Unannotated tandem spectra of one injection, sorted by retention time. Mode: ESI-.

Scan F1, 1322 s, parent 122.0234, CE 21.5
94.028	303
119.136	70
122.023	999

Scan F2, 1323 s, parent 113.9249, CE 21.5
59.049	45
68.994	999
69.998	901
97.930	94
113.925	746

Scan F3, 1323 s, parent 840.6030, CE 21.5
70.892	94
100.932	123
115.919	398
158.974	999
279.233	253
353.344	61

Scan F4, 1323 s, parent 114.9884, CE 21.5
68.994	557
71.012	47
97.930	151
99.924	999
114.988	57

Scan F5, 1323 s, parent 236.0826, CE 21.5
74.945	91
91.930	334
103.919	304
107.925	139
174.009	323
176.024	956
178.040	999
190.928	94
203.941	124
204.940	126
236.083	209

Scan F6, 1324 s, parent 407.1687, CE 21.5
68.994	157
70.999	363
112.984	999
212.130	91
240.254	89
370.349	83

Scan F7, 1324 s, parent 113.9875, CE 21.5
59.049	38
68.994	999
69.998	924
97.930	102
113.987	145

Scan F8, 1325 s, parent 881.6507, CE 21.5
63.616	43
69.055	999
69.060	130
71.174	39
84.572	42
93.388	39
96.847	41
97.264	59
114.334	43
205.508	48

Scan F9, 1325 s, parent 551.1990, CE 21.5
67.035	32
68.994	79
112.984	999
150.986	31
257.810	34
272.233	36
480.697	37
493.824	37

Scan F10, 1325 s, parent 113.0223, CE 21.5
68.994	999

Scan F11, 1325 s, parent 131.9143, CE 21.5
99.924	50
100.932	61
115.919	999

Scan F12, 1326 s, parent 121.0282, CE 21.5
75.889	17
94.028	49
121.028	999

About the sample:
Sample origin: Solanum lycopersicum
Instrument: Thermo Q Exactive Plus Orbitrap
Preparation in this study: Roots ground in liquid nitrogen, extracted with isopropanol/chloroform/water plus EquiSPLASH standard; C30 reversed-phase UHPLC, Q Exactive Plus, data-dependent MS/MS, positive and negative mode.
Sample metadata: material: roots; method: C30 reversed phase, negative mode; treatment: hypoxia (48 h waterlogging); strain: Moneymaker; extract: isopropanol/chloroform/methanol lipid extraction
Project: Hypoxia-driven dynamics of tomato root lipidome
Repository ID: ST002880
